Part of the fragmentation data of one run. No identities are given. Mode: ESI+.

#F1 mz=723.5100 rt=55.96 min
strong (>30%): 599.521
medium (5-30%): 577.637 625.580 663.879 664.530 705.585
weak (<5%): 184.021 679.590 680.673

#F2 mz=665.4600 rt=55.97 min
strong (>30%): 496.266 497.270 553.332
medium (5-30%): 440.205 441.207 495.262 552.329 609.395
weak (<5%): 439.198 608.389

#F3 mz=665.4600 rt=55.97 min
strong (>30%): 608.597 609.439
medium (5-30%): 552.418 553.411 610.177

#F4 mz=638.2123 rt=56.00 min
strong (>30%): 283.254 429.210 519.095 592.822 620.559 621.346
medium (5-30%): 311.340 355.240 581.324 619.645

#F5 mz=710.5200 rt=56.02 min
strong (>30%): 496.267 497.270 553.332
medium (5-30%): 292.299 439.201 440.205 441.207 495.264 552.329 609.395

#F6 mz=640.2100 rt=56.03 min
strong (>30%): 283.346 307.346 311.292 356.156 357.159 431.113 621.614 622.584 623.403
medium (5-30%): 594.816

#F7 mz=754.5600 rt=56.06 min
strong (>30%): 393.297 613.587
medium (5-30%): 361.288 362.284 363.276 364.345 365.269 392.301 394.266 736.583

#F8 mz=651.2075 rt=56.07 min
strong (>30%): 341.360 595.199 632.713 633.559
medium (5-30%): 339.291 377.436 591.191 593.618 605.639 606.531

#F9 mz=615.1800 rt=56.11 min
strong (>30%): 287.005 357.066 358.066 359.063 360.064
medium (5-30%): 149.044 151.041 223.080 288.005 356.069

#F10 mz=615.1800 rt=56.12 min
strong (>30%): 357.083 358.056 359.034 360.056
medium (5-30%): 355.102 356.078 374.072 582.150 598.018 615.172

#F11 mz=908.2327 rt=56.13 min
strong (>30%): 281.050 285.008 299.060 341.015 355.068 359.027
medium (5-30%): 149.044 223.062 225.042 305.979

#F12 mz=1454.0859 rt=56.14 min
strong (>30%): 184.072
medium (5-30%): 185.076 1297.708
weak (<5%): 98.983 741.135 1123.030 1179.837

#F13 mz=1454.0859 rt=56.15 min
strong (>30%): 718.659 719.674 720.682 734.646 735.664 736.645
medium (5-30%): 732.748 748.686 749.790 750.725

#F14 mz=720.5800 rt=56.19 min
strong (>30%): 184.027
medium (5-30%): 185.006 186.084 479.525 480.452 579.638
weak (<5%): 551.624

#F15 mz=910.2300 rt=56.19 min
strong (>30%): 281.032 355.095 357.019 371.062 373.067 429.182 431.060 445.123 446.118 447.210

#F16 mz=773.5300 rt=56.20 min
strong (>30%): 184.072
medium (5-30%): 146.981 185.076 186.077 773.523
weak (<5%): 124.999

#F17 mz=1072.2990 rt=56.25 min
strong (>30%): 355.067 429.052 503.066 1037.271
medium (5-30%): 266.985 280.975 340.980 371.054 445.208 1036.343

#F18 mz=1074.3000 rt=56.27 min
strong (>30%): 355.048 1039.294
medium (5-30%): 281.175 357.137 429.072 430.126 431.185 504.217 505.158 1038.383

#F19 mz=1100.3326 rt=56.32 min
strong (>30%): 355.174 356.096 429.220 430.143 445.150 503.115 504.164 1038.246
medium (5-30%): 281.090 341.121

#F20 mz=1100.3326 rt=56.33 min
strong (>30%): 281.030 355.007 429.014 503.064 1037.344
medium (5-30%): 266.985 341.063 371.060 445.085 577.260

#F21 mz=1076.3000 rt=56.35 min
strong (>30%): 1041.326
medium (5-30%): 282.024 355.048 356.177 357.254 431.163 505.167 506.145 802.983 1040.481

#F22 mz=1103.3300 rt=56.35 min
strong (>30%): 281.034 355.073 356.189 357.091 358.043 429.195 430.124 431.108 505.220 1040.437

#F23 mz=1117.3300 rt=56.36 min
strong (>30%): 264.322 612.660 630.652
medium (5-30%): 339.117 433.477 463.309 954.888 969.396 1029.052 1073.727

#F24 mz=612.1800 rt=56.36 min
strong (>30%): 149.044 221.083 285.008 355.068 356.069 357.066
medium (5-30%): 287.005 299.060 301.057 402.981

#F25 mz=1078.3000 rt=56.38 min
strong (>30%): 1043.218

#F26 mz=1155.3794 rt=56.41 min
strong (>30%): 376.324 994.693 1011.913 1096.012 1138.206 1139.009
medium (5-30%): 730.685 784.799 786.636 974.147

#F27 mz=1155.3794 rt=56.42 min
strong (>30%): 372.129 589.591 749.594 833.695 864.026 979.948 993.779 1097.943 1111.895 1137.025

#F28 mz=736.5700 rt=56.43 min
strong (>30%): 184.072
medium (5-30%): 185.076 186.077
weak (<5%): 124.999

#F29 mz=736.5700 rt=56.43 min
strong (>30%): 184.010 184.996
medium (5-30%): 186.020
weak (<5%): 295.311

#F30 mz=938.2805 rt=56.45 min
strong (>30%): 429.118 889.410 903.250
medium (5-30%): 281.066 341.098 355.056 371.209 503.176 888.570 920.890

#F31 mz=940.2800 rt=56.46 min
strong (>30%): 355.084 357.052 429.122 430.476 891.309 905.323
medium (5-30%): 445.421 505.209 653.176 890.548

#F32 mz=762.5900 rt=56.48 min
strong (>30%): 183.998
medium (5-30%): 184.974 185.970 663.458

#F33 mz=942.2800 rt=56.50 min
strong (>30%): 431.157 433.049 892.822 893.431 907.280
medium (5-30%): 341.171 432.080 479.834 521.147 668.341

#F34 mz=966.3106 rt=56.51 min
strong (>30%): 355.099 429.168 889.160
medium (5-30%): 281.087 340.974 371.068 445.141 503.225 519.019 903.402

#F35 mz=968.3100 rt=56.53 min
strong (>30%): 341.106 355.149 357.173 429.170 430.161 431.206 890.731 891.335 904.985
medium (5-30%): 281.114

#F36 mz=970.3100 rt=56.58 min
strong (>30%): 355.090 357.140 431.077 432.155 433.157 907.363
medium (5-30%): 281.065 358.096 430.194 893.255

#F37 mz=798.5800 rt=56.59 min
strong (>30%): 184.056 657.655 755.566
medium (5-30%): 185.027 655.666 656.658 738.618 739.566
weak (<5%): 414.286 675.649

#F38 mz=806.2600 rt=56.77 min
strong (>30%): 184.072 237.078
medium (5-30%): 238.079 239.075 311.097
weak (<5%): 163.060 313.095

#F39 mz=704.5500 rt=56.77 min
strong (>30%): 184.072 340.291 341.294
medium (5-30%): 185.076 314.276 339.288 364.259 365.263 563.537
weak (<5%): 366.266

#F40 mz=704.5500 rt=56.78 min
strong (>30%): 365.261 563.585
medium (5-30%): 184.008 340.295 341.276 364.289 366.257 686.617
weak (<5%): 339.267 391.288

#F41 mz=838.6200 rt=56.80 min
strong (>30%): 184.017 653.612
medium (5-30%): 184.998 756.686 778.667 779.656
weak (<5%): 652.711 791.559

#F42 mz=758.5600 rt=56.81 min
strong (>30%): 184.043 698.545 699.542
medium (5-30%): 574.562 575.573 617.629 697.532
weak (<5%): 281.020 294.290 503.237

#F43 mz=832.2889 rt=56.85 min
strong (>30%): 146.981 184.072 649.511
medium (5-30%): 185.076 237.078 341.303 355.066 627.532 648.571 773.506

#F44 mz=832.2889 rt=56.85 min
strong (>30%): 773.549
medium (5-30%): 355.085 647.560 649.631 755.232 772.647
weak (<5%): 184.054 813.716 814.690

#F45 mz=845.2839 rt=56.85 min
strong (>30%): 184.072
medium (5-30%): 146.981 164.007 185.074 240.085 661.539 662.548 701.672 785.537 786.546

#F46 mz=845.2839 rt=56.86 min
strong (>30%): 785.581 786.572
medium (5-30%): 184.103 703.598 704.637 801.592 802.577 826.757 827.875
weak (<5%): 660.716

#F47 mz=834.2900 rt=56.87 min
strong (>30%): 775.628
medium (5-30%): 649.621 651.608 774.753
weak (<5%): 184.051

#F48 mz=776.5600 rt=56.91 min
strong (>30%): 184.072 385.272
medium (5-30%): 164.007 185.076 186.077 294.314 392.290 635.531 733.508
weak (<5%): 120.966

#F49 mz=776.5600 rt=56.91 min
strong (>30%): 385.285 392.254
medium (5-30%): 184.011 393.007 635.571 732.538 733.583 758.590
weak (<5%): 390.367 652.690

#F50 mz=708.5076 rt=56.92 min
strong (>30%): 495.264 551.326 607.388
medium (5-30%): 184.072 439.199 663.450
weak (<5%): 185.076

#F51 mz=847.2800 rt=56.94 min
strong (>30%): 706.678 787.704 788.594
medium (5-30%): 184.055 662.943 664.549 705.640 829.402
weak (<5%): 732.743 786.920

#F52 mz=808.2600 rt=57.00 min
strong (>30%): 146.981 184.072 237.078 624.565 625.509
medium (5-30%): 185.076 238.079 239.075 603.531 748.558

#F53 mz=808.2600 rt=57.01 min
strong (>30%): 748.616 749.584 759.180
medium (5-30%): 184.072 625.602 667.651
weak (<5%): 666.659 750.359

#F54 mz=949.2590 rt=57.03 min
strong (>30%): 771.758 776.807 868.755 931.007
medium (5-30%): 436.371 868.056 879.371 914.180 931.906 932.823

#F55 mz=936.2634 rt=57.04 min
strong (>30%): 281.163 340.966 355.130 371.157 445.238 503.258 876.787 918.269
medium (5-30%): 429.152 877.725

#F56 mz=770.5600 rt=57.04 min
strong (>30%): 184.072
medium (5-30%): 146.981 341.304 629.546
weak (<5%): 95.085 164.008

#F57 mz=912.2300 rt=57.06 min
strong (>30%): 283.014 342.997 357.075 371.083 372.089 373.092 431.172 445.061 446.133 447.135

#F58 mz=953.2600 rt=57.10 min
strong (>30%): 874.714 917.004 934.858 935.887
medium (5-30%): 352.384 431.334 779.674 807.600 822.421 834.880

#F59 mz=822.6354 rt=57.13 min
strong (>30%): 184.032 681.668
medium (5-30%): 763.615
weak (<5%): 184.880 680.831 682.283 740.654 762.716

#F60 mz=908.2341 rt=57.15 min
strong (>30%): 285.008 299.060 355.068 359.027
medium (5-30%): 149.044 223.062 225.042 281.050 341.016 429.086

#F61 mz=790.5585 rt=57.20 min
strong (>30%): 184.072
medium (5-30%): 120.966 164.007 185.076 186.077 262.252 264.267 385.272 605.547 649.513

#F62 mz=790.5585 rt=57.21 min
strong (>30%): 605.614
medium (5-30%): 184.022 385.296 406.330 610.643 649.572 747.564 772.656
weak (<5%): 606.359

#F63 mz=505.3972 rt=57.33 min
strong (>30%): 487.581
medium (5-30%): 280.910 283.131 417.202 445.431 447.515 459.695 460.328 469.495 488.419

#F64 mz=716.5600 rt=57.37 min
strong (>30%): 184.072 339.288 353.303
medium (5-30%): 280.298 364.259 378.275
weak (<5%): 325.273 575.500

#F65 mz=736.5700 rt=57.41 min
strong (>30%): 184.072
medium (5-30%): 185.076 186.077
weak (<5%): 266.283 294.314

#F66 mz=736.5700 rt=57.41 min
strong (>30%): 184.031
medium (5-30%): 185.030 185.983

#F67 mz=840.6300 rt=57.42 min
strong (>30%): 183.986 655.619
medium (5-30%): 184.996
weak (<5%): 186.047 780.691 781.675 782.627

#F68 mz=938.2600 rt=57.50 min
strong (>30%): 267.048 371.247 373.186 430.183 447.294 820.668 843.782 877.760 919.926 920.833

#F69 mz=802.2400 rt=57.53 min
strong (>30%): 184.002 677.633 758.586 759.592
medium (5-30%): 184.981 418.428 660.621 661.601 678.680 784.746

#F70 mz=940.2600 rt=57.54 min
strong (>30%): 373.026 880.478 881.782 921.959 922.934
medium (5-30%): 357.061 445.998 628.216 762.952 881.178

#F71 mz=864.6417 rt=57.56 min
strong (>30%): 184.017
medium (5-30%): 679.620 782.644 805.692
weak (<5%): 804.705 846.723

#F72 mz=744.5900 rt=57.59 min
strong (>30%): 184.041 603.593
medium (5-30%): 504.359 684.584 685.547

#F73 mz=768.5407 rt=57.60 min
strong (>30%): 627.587 709.566 725.536
weak (<5%): 628.318 708.638

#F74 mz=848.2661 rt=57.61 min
strong (>30%): 183.957 355.013 355.988 371.084 372.131 445.089 446.138 708.641 790.657
medium (5-30%): 789.542

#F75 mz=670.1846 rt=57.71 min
strong (>30%): 221.083 283.262 284.266 311.293 312.296 341.017 355.068 359.027
medium (5-30%): 149.044 429.087

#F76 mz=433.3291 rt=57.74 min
strong (>30%): 127.086 141.111 275.094 289.054 320.938 322.939
medium (5-30%): 148.976 293.183 307.205 415.289

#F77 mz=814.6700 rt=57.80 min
strong (>30%): 184.072
medium (5-30%): 185.076 186.077
weak (<5%): 124.999

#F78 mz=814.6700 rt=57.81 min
strong (>30%): 184.048
medium (5-30%): 185.021 186.051 673.684 771.550 795.759 796.759
weak (<5%): 629.682 756.614

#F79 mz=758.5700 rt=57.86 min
strong (>30%): 184.022 698.558 699.550
medium (5-30%): 281.041 503.149 574.545 575.539 617.648 697.617 740.713

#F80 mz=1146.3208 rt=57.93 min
strong (>30%): 429.144 1111.813 1112.465
medium (5-30%): 281.120 341.131 355.097 356.079 430.121 503.083 504.219

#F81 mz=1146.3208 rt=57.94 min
strong (>30%): 355.030 429.097 1110.765 1111.381
medium (5-30%): 266.932 281.120 341.096 371.058 445.098 503.089

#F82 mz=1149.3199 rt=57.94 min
strong (>30%): 1114.137
medium (5-30%): 341.078 355.014 356.056 357.024 371.076 429.149 430.309 431.165 505.168

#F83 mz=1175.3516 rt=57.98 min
strong (>30%): 341.086 355.028 429.130 430.110 1112.348
medium (5-30%): 282.038 356.123 372.137 445.189 503.118

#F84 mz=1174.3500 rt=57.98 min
strong (>30%): 355.043 429.086 503.158
medium (5-30%): 266.957 280.961 341.084 445.074 577.022 1110.616 1111.342

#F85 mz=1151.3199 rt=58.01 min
strong (>30%): 1116.235
medium (5-30%): 355.171 356.237 357.050 429.207 430.118 431.115 432.249 505.231 1114.774

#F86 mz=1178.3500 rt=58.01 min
strong (>30%): 343.139 355.103 357.204 358.137 429.052 430.106 431.210 507.221 1114.487 1115.362

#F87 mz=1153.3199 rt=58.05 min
strong (>30%): 142.036 147.999 577.700 677.027 1151.422 1151.620

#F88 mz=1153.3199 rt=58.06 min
strong (>30%): 1118.293

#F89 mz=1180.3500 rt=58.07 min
strong (>30%): 342.991 355.183 356.015 357.145 359.199 372.162 430.092 431.070 505.178 1117.189

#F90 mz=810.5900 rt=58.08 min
strong (>30%): 751.606
medium (5-30%): 184.046 627.617 669.622 750.709

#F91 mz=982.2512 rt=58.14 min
strong (>30%): 281.037 341.052 355.130 371.122 429.078 445.105
medium (5-30%): 266.941 503.109 519.199 963.976

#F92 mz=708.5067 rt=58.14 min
strong (>30%): 495.264 551.326 607.388
medium (5-30%): 184.072 185.076 663.450
weak (<5%): 439.201

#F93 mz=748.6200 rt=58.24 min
strong (>30%): 184.045 624.643
medium (5-30%): 185.048 186.048 364.289 607.646
weak (<5%): 385.297

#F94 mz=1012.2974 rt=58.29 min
strong (>30%): 281.102 355.060 429.137 503.146 963.245 977.299
medium (5-30%): 341.115 956.690 994.073 994.960

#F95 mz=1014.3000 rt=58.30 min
strong (>30%): 355.146 429.143 430.172 431.116 503.251 504.258 505.115 965.370 979.459
medium (5-30%): 281.132

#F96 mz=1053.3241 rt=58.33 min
strong (>30%): 695.561 775.184 853.941 872.194 948.103 995.114 1017.296 1036.040
medium (5-30%): 617.760 974.764

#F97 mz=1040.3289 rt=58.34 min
strong (>30%): 280.986 355.102 429.109 503.058 963.328 977.300
medium (5-30%): 340.940 371.043 415.080 445.127

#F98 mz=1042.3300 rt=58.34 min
strong (>30%): 281.058 355.213 429.006 430.043 431.132 503.173 504.199 505.137 965.056 979.156

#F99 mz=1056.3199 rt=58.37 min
strong (>30%): 433.330
medium (5-30%): 369.156 431.202 434.328 578.733 645.619 823.599 882.435 996.897 1038.054

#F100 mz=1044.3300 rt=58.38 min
strong (>30%): 283.131 356.179 431.194 432.132 505.200 506.113 815.368 967.314 981.319 1026.810

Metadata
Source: Mus musculus
Instrument: LTQ Orbitrap Velos
Method: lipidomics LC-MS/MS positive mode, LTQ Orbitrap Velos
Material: lung
Time: 7 days
Project: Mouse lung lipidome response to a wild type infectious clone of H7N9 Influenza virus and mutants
